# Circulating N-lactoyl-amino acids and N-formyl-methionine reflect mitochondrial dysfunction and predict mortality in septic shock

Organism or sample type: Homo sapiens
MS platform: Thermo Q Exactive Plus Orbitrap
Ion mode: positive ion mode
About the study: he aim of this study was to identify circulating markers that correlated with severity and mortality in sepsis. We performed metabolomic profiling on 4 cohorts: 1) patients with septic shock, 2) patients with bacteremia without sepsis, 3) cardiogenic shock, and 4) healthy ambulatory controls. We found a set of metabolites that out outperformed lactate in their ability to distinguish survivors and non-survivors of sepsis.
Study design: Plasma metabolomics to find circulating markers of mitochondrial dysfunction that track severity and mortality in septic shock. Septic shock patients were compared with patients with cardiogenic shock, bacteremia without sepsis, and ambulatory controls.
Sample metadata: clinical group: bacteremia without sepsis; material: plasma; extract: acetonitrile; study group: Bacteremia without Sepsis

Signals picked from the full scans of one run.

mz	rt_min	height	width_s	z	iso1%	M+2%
177.087	5.09	1.0e5	7	-	-	-
388.133	5.09	9.4e4	6	-	-	-
163.042	5.09	9.1e4	6	-	-	-
224.095	5.09	9.0e4	7	-	-	-
501.198	5.09	7.9e4	19	-	-	-
348.135	5.09	6.7e4	20	-	-	-
383.115	5.11	8.9e5	8	1	16	-
397.122	5.11	8.0e5	16	-	-	-
391.101	5.11	7.2e5	16	1	16	-
174.124	5.11	6.8e5	7	-	-	-
211.077	5.11	5.8e5	14	-	-	-
225.046	5.11	4.9e5	15	-	-	-
221.063	5.11	4.3e5	7	-	-	-
418.131	5.11	2.8e5	7	1	24	-
227.083	5.11	2.8e5	7	-	-	-
197.053	5.11	2.1e5	6	-	-	-
359.124	5.11	2.1e5	9	-	-	-
643.379	5.11	2.1e5	6	-	-	-
403.142	5.11	2.1e5	18	-	-	-
390.105	5.11	2.0e5	16	-	-	-
567.277	5.11	2.0e5	5	-	-	-
396.126	5.11	2.0e5	16	-	-	-
187.071	5.11	1.6e5	5	-	-	-
108.048	5.11	1.5e5	5	-	-	-
478.089	5.11	1.5e5	7	-	-	-
115.049	5.11	1.3e5	7	-	-	-
359.135	5.11	1.2e5	7	-	-	-
247.060	5.11	1.1e5	11	-	-	-
466.196	5.11	6.6e4	7	-	-	-
402.146	5.11	5.1e4	14	-	-	-
117.068	5.12	8.7e5	5	-	-	-
80.948	5.12	8.0e5	12	-	-	-
194.118	5.12	4.3e5	26	-	-	-
174.087	5.12	3.6e5	18	-	-	-
163.060	5.12	3.5e5	9	-	-	-
82.945	5.12	3.4e5	12	-	-	-
261.088	5.12	3.1e5	7	-	-	-
243.095	5.12	2.9e5	5	-	-	-
161.128	5.12	2.8e5	20	-	-	-
123.044	5.12	2.5e5	11	-	-	-
160.060	5.12	1.8e5	9	-	-	-
380.206	5.12	1.7e5	5	-	-	-
396.150	5.12	1.4e5	8	-	-	-
175.119	5.12	1.4e5	21	-	-	-
178.071	5.12	1.3e5	8	-	-	-
196.082	5.12	1.1e5	9	-	-	-
128.107	5.12	1.1e5	46	-	-	-
285.181	5.12	1.1e5	18	-	-	-
217.118	5.12	1.1e5	9	-	-	-
519.101	5.12	1.0e5	15	-	-	-
103.050	5.12	9.8e4	12	-	-	-
529.142	5.12	8.1e4	6	-	-	-
142.050	5.12	7.5e4	7	-	-	-
626.353	5.12	7.4e4	5	-	-	-
196.865	5.12	6.9e4	8	-	-	-
227.944	5.12	6.7e4	8	-	-	-
98.035	5.12	6.7e4	8	-	-	-
438.096	5.12	6.3e4	5	-	-	-
320.966	5.12	6.3e4	8	-	-	-
504.207	5.12	6.2e4	5	-	-	-
138.906	5.12	5.5e4	7	-	-	-
166.086	5.14	8.9e5	12	1	10	-
204.087	5.14	8.0e5	5	-	-	-
136.076	5.14	7.9e5	7	1	7	-
198.087	5.14	7.1e5	6	-	-	-
165.055	5.14	6.8e5	11	1	8	-
133.061	5.14	6.6e5	5	-	-	-
115.050	5.14	5.8e5	6	-	-	-
120.081	5.14	5.2e5	12	-	-	-
119.016	5.14	4.1e5	8	-	-	-
130.050	5.14	3.9e5	14	-	-	-
150.077	5.14	3.9e5	6	-	-	-
435.126	5.14	3.5e5	7	-	-	-
138.055	5.14	3.3e5	6	-	-	-
90.055	5.14	2.9e5	7	-	-	-
221.113	5.14	2.8e5	5	-	-	-
129.066	5.14	2.8e5	22	-	-	-
186.076	5.14	2.7e5	6	-	-	-
155.043	5.14	2.7e5	6	-	-	-
111.055	5.14	2.6e5	16	-	-	-
239.106	5.14	2.5e5	9	-	-	-
245.149	5.14	2.3e5	19	-	-	-
114.055	5.14	2.1e5	15	-	-	-
126.055	5.14	1.8e5	10	-	-	-
118.083	5.14	1.7e5	5	-	-	-
331.128	5.14	1.6e5	5	-	-	-
118.091	5.14	1.4e5	12	-	-	-
118.082	5.14	1.4e5	11	-	-	-
87.044	5.14	1.3e5	6	-	-	-
224.113	5.14	1.3e5	19	-	-	-
119.049	5.14	1.3e5	9	-	-	-
188.071	5.14	1.3e5	14	-	-	-
392.166	5.14	1.2e5	8	-	-	-
96.922	5.14	1.1e5	16	-	-	-
337.142	5.14	9.5e4	18	-	-	-
247.079	5.14	9.3e4	14	-	-	-
194.048	5.14	9.1e4	9	-	-	-
806.567	5.14	7.2e4	12	-	-	-
116.107	5.14	6.8e4	19	-	-	-
187.079	5.14	6.5e4	12	-	-	-
153.066	5.14	6.3e4	19	-	-	-
787.602	5.14	6.2e4	19	-	-	-
236.103	5.14	6.1e4	7	-	-	-
236.095	5.14	5.9e4	6	-	-	-
591.314	5.14	5.6e4	8	-	-	-
271.074	5.14	4.6e4	5	-	-	-
146.053	5.14	4.6e4	8	-	-	-
201.984	5.14	4.3e4	6	-	-	-
161.092	5.16	7.8e5	6	1	9	-
150.058	5.16	7.1e5	9	1	7	-
188.128	5.16	5.9e5	8	1	10	-
238.074	5.16	4.1e5	6	-	-	-
430.171	5.16	4.1e5	7	-	-	-
127.039	5.16	3.9e5	9	-	-	-
97.028	5.16	3.4e5	9	-	-	-
133.032	5.16	2.4e5	9	-	-	-
102.045	5.16	2.4e5	9	-	-	-
109.029	5.16	1.5e5	9	-	-	-
203.114	5.16	1.4e5	8	-	-	-
573.063	5.16	1.1e5	5	-	-	-
340.113	5.16	1.1e5	9	-	-	-
122.027	5.16	9.3e4	6	-	-	-
184.072	5.16	9.3e4	6	-	-	-
246.145	5.16	9.0e4	5	-	-	-
185.103	5.16	8.6e4	9	-	-	-
99.044	5.16	8.0e4	9	-	-	-
386.146	5.16	7.7e4	7	-	-	-
175.071	5.16	6.9e4	8	-	-	-
227.103	5.16	5.6e4	14	-	-	-
89.042	5.18	5.3e5	9	-	-	-
151.070	5.18	3.6e5	9	-	-	-
123.055	5.18	1.6e5	16	-	-	-
293.098	5.18	8.4e4	11	-	-	-
100.039	5.18	7.2e4	21	-	-	-
162.076	5.20	6.1e5	12	-	-	-
174.112	5.20	3.8e5	7	-	-	-
168.096	5.20	3.2e5	11	-	-	-
144.066	5.20	3.0e5	14	-	-	-
370.063	5.20	2.4e5	5	-	-	-
334.093	5.20	1.8e5	9	-	-	-
275.021	5.20	1.8e5	5	-	-	-
549.034	5.20	1.4e5	5	-	-	-
205.097	5.20	1.4e5	14	-	-	-
169.080	5.20	1.4e5	9	-	-	-
158.064	5.20	1.3e5	14	-	-	-
96.044	5.20	1.1e5	21	-	-	-
150.086	5.20	8.0e4	13	-	-	-
209.092	5.20	8.0e4	12	-	-	-
203.037	5.20	7.2e4	5	-	-	-
88.039	5.20	7.1e4	15	-	-	-
203.071	5.20	6.4e4	14	-	-	-
436.035	5.20	6.3e4	5	-	-	-
165.058	5.20	5.9e4	7	-	-	-
146.980	5.20	4.1e4	9	-	-	-
255.101	5.20	4.0e4	13	-	-	-
120.056	5.20	3.7e4	13	-	-	-
148.097	5.22	8.7e5	11	-	-	-
132.065	5.22	8.1e5	6	-	-	-
498.086	5.22	7.6e5	7	1	19	-
80.049	5.22	7.0e5	26	1	9	-
277.089	5.22	6.8e5	6	-	-	-
317.056	5.22	5.4e5	21	-	-	-
254.088	5.22	3.6e5	6	-	-	-
269.074	5.22	2.4e5	6	-	-	-
259.005	5.22	2.0e5	5	-	-	-
285.116	5.22	1.9e5	6	-	-	-
179.048	5.22	1.9e5	5	-	-	-
281.164	5.22	1.5e5	5	-	-	-
479.202	5.22	1.5e5	11	-	-	-
188.092	5.22	1.3e5	11	-	-	-
786.600	5.22	1.3e5	18	-	-	-
105.068	5.22	1.3e5	6	-	-	-
224.059	5.22	1.3e5	6	-	-	-
124.039	5.22	1.1e5	27	-	-	-
415.132	5.22	9.8e4	5	-	-	-
123.085	5.22	9.6e4	14	-	-	-
760.582	5.22	9.4e4	18	-	-	-
402.053	5.22	9.4e4	6	-	-	-
144.982	5.22	8.7e4	28	-	-	-
409.112	5.22	7.0e4	7	-	-	-
281.030	5.22	6.9e4	12	-	-	-
82.065	5.22	6.4e4	8	-	-	-
782.567	5.22	6.0e4	18	-	-	-
89.071	5.22	4.7e4	19	-	-	-
93.021	5.22	3.5e4	15	-	-	-
122.060	5.22	3.5e4	18	-	-	-
344.134	5.24	7.2e5	6	1	19	-
201.030	5.24	4.4e5	5	-	-	-
350.154	5.24	3.9e5	5	-	-	-
127.032	5.24	2.5e5	6	-	-	-
164.092	5.24	2.5e5	6	-	-	-
283.140	5.24	2.3e5	6	-	-	-
231.093	5.24	2.1e5	6	-	-	-
276.070	5.24	1.6e5	7	-	-	-
142.086	5.24	1.1e5	21	-	-	-
254.099	5.24	9.4e4	6	-	-	-
339.075	5.24	7.8e4	5	-	-	-
199.180	5.24	4.6e4	17	-	-	-
128.071	5.26	9.2e5	7	1	6	-
366.116	5.26	7.4e5	6	1	16	-
132.077	5.26	5.5e5	6	-	-	-
268.072	5.26	5.0e5	4	-	-	-
372.136	5.26	4.2e5	6	-	-	-
413.141	5.26	4.0e5	5	-	-	-
240.061	5.26	4.0e5	5	-	-	-
146.092	5.26	3.9e5	6	-	-	-
291.106	5.26	3.1e5	5	-	-	-
343.063	5.26	2.6e5	5	-	-	-
479.150	5.26	2.4e5	6	-	-	-
191.103	5.26	2.1e5	8	-	-	-
208.088	5.26	1.8e5	7	-	-	-
248.976	5.26	1.5e5	4	-	-	-
112.050	5.26	9.5e4	14	-	-	-
288.087	5.26	7.8e4	7	-	-	-
189.123	5.26	7.3e4	7	-	-	-
386.124	5.26	7.3e4	19	-	-	-
242.113	5.26	6.4e4	5	-	-	-
115.087	5.26	5.9e4	21	-	-	-
110.060	5.26	5.7e4	19	-	-	-
204.030	5.26	4.8e4	6	-	-	-
190.144	5.26	4.5e4	5	-	-	-
206.067	5.26	4.1e4	11	-	-	-
127.050	5.28	6.3e5	6	-	-	-
120.066	5.28	4.5e5	9	-	-	-
205.118	5.28	3.2e5	8	-	-	-
156.077	5.28	3.0e5	18	-	-	-
334.139	5.28	2.5e5	6	-	-	-
202.101	5.28	2.2e5	6	-	-	-
147.113	5.28	1.9e5	12	-	-	-
161.038	5.28	1.7e5	6	-	-	-
253.056	5.28	1.4e5	6	-	-	-
190.107	5.28	1.4e5	9	-	-	-
249.084	5.28	1.2e5	7	-	-	-
285.156	5.28	1.1e5	5	-	-	-
271.092	5.28	9.6e4	6	-	-	-
185.098	5.28	9.0e4	6	-	-	-
301.176	5.28	8.6e4	6	-	-	-
258.108	5.28	7.0e4	6	-	-	-
136.037	5.28	6.9e4	6	-	-	-
230.113	5.28	6.7e4	5	-	-	-
87.055	5.28	5.9e4	40	-	-	-
149.100	5.28	5.0e4	9	-	-	-
279.084	5.28	4.4e4	5	-	-	-
477.213	5.28	3.7e4	7	-	-	-
212.999	5.30	9.0e5	5	-	-	-
134.081	5.30	7.4e5	7	-	-	-
396.108	5.30	5.6e5	5	-	-	-
88.076	5.30	5.1e5	31	-	-	-
198.124	5.30	5.1e5	6	-	-	-
381.027	5.30	4.1e5	5	-	-	-
202.069	5.30	3.1e5	9	-	-	-
248.086	5.30	2.5e5	5	-	-	-
241.056	5.30	2.4e5	6	-	-	-
307.026	5.30	2.3e5	7	-	-	-
75.055	5.30	1.8e5	13	-	-	-
267.120	5.30	1.8e5	5	-	-	-
263.038	5.30	1.7e5	5	-	-	-
215.139	5.30	1.6e5	19	-	-	-
110.071	5.30	1.6e5	12	-	-	-
228.098	5.30	1.4e5	6	-	-	-
313.046	5.30	1.3e5	8	-	-	-
430.161	5.30	1.3e5	8	-	-	-
254.026	5.30	1.1e5	5	-	-	-
139.098	5.30	9.2e4	6	-	-	-
194.102	5.30	7.4e4	16	-	-	-
227.139	5.30	7.3e4	7	-	-	-
72.044	5.30	6.5e4	20	-	-	-
234.981	5.30	6.5e4	5	-	-	-
304.158	5.30	6.4e4	5	-	-	-
101.071	5.30	6.4e4	35	-	-	-
265.104	5.30	6.2e4	5	-	-	-
154.134	5.30	5.9e4	5	-	-	-
507.066	5.30	5.5e4	5	-	-	-
289.071	5.30	5.0e4	7	-	-	-
126.066	5.30	4.3e4	15	-	-	-
73.076	5.30	4.1e4	19	-	-	-
76.076	5.30	4.1e4	10	-	-	-
97.076	5.30	3.8e4	19	-	-	-
130.159	5.30	3.7e4	18	-	-	-
243.134	5.30	3.6e4	7	-	-	-
101.035	5.30	2.9e4	7	-	-	-
417.198	5.32	6.9e5	6	1	22	-
346.222	5.32	2.8e5	6	-	-	-
267.109	5.32	1.8e5	5	-	-	-
362.151	5.32	1.6e5	24	-	-	-
170.092	5.32	1.2e5	14	-	-	-
349.073	5.32	1.1e5	5	-	-	-
252.143	5.32	6.2e4	6	-	-	-
469.244	5.32	3.7e4	6	-	-	-
230.140	5.32	3.5e4	8	-	-	-
117.066	5.34	4.7e5	6	1	9	-
161.092	5.34	3.8e5	5	-	-	-
93.065	5.34	2.4e5	6	-	-	-
344.207	5.34	2.0e5	12	-	-	-
150.038	5.34	9.2e4	6	-	-	-
118.082	5.34	8.9e4	5	-	-	-
104.992	5.34	7.5e4	8	-	-	-
172.072	5.34	5.8e4	20	-	-	-
208.100	5.34	5.4e4	6	-	-	-
145.105	5.34	3.4e4	7	-	-	-
293.063	5.36	8.1e5	4	-	-	-
230.186	5.36	6.3e5	8	1	14	-
125.004	5.36	4.9e5	5	-	-	-
160.097	5.36	4.6e5	6	-	-	-
167.027	5.36	4.2e5	5	-	-	-
559.045	5.36	3.7e5	5	-	-	-
126.012	5.36	2.4e5	5	-	-	-
184.090	5.36	2.2e5	5	-	-	-
318.095	5.36	2.1e5	7	-	-	-
159.076	5.36	2.1e5	5	-	-	-
131.082	5.36	2.0e5	5	-	-	-
139.032	5.36	1.2e5	5	-	-	-
279.048	5.36	9.9e4	5	-	-	-
156.023	5.36	9.9e4	5	-	-	-
228.973	5.36	8.2e4	6	-	-	-
228.080	5.36	6.5e4	6	-	-	-
175.144	5.36	6.1e4	6	-	-	-
205.086	5.36	4.7e4	17	-	-	-
279.159	5.36	4.4e4	18	-	-	-
200.128	5.36	4.4e4	10	-	-	-
187.144	5.36	4.2e4	6	-	-	-
228.232	5.36	3.4e4	5	-	-	-
122.096	5.36	3.2e4	7	-	-	-
630.965	5.38	7.8e5	5	1	21	24
219.026	5.38	6.8e5	5	-	-	-
225.047	5.38	4.6e5	5	-	-	-
375.098	5.38	2.2e5	6	-	-	-
796.524	5.38	1.2e5	15	-	-	-
446.136	5.38	1.2e5	5	-	-	-
218.042	5.38	1.1e5	7	-	-	-
402.098	5.38	8.4e4	5	-	-	-
304.061	5.38	7.1e4	7	-	-	-
147.022	5.38	6.0e4	5	-	-	-
824.555	5.38	4.5e4	6	-	-	-
668.920	5.40	4.5e5	5	-	-	-
146.118	5.40	1.4e5	7	-	-	-
176.128	5.40	8.5e4	11	-	-	-
181.037	5.42	4.1e5	5	-	-	-
179.982	5.42	2.8e5	4	-	-	-
198.053	5.42	2.2e5	6	-	-	-
414.743	5.42	1.9e5	4	-	-	-
476.744	5.42	1.9e5	5	-	-	-
158.021	5.42	1.7e5	5	-	-	-
370.753	5.42	1.5e5	5	-	-	-
378.786	5.42	1.3e5	5	-	-	-
191.982	5.42	1.0e5	6	-	-	-
242.079	5.44	3.9e5	6	-	-	-
182.058	5.44	3.3e5	6	-	-	-
267.111	5.44	3.3e5	13	-	-	-
256.982	5.44	2.5e5	11	-	-	-
263.002	5.44	1.5e5	7	-	-	-
232.073	5.44	1.4e5	7	-	-	-
314.845	5.44	1.0e5	7	-	-	-
184.073	5.46	4.2e5	5	-	-	-
166.951	5.46	2.9e5	13	-	-	-
169.961	5.46	1.9e5	7	-	-	-
572.760	5.46	1.5e5	13	-	-	-
658.701	5.46	6.9e4	5	-	-	-
532.844	5.48	8.7e5	8	-	-	-
472.785	5.48	8.5e5	14	-	-	-
112.896	5.48	8.1e5	15	-	-	-
414.897	5.48	7.8e5	7	-	-	-
822.778	5.48	7.5e5	6	1	15	75
374.809	5.48	7.2e5	15	-	-	-
584.814	5.48	7.0e5	8	-	-	-
434.867	5.48	6.9e5	9	-	-	-
630.823	5.48	6.6e5	6	-	-	-
214.084	5.48	6.1e5	6	-	-	-
220.901	5.48	5.7e5	12	-	-	-
630.781	5.48	5.3e5	13	-	-	-
630.802	5.48	5.2e5	9	-	-	-
962.688	5.48	4.8e5	6	-	-	-
276.850	5.48	4.8e5	14	-	-	-
532.825	5.48	4.5e5	12	-	-	-
960.691	5.48	4.4e5	6	-	-	-
668.736	5.48	4.3e5	7	-	-	-
512.874	5.48	4.3e5	6	-	-	-
570.761	5.48	4.3e5	6	-	-	-
428.795	5.48	4.2e5	6	-	-	-
294.879	5.48	4.0e5	13	-	-	-
804.671	5.48	4.0e5	5	-	-	-
474.783	5.48	3.8e5	13	-	-	-
376.825	5.48	3.6e5	9	-	-	-
586.812	5.48	3.4e5	6	-	-	-
766.712	5.48	3.3e5	6	-	-	-
736.712	5.48	3.3e5	5	-	-	-
728.799	5.48	2.9e5	6	-	-	-
376.806	5.48	2.7e5	15	-	-	-
920.756	5.48	2.7e5	6	-	-	-
610.850	5.48	2.6e5	6	-	-	-
706.694	5.48	2.6e5	7	1	56	93
608.717	5.48	2.5e5	7	-	-	-
114.893	5.48	2.4e5	13	-	-	-
532.806	5.48	2.4e5	14	-	-	-
638.738	5.48	2.4e5	5	-	-	-
474.802	5.48	2.1e5	13	-	-	-
632.782	5.48	2.1e5	13	-	-	-
687.723	5.48	2.1e5	5	-	-	-
416.895	5.48	2.1e5	9	-	-	-
806.671	5.48	1.9e5	9	-	-	-
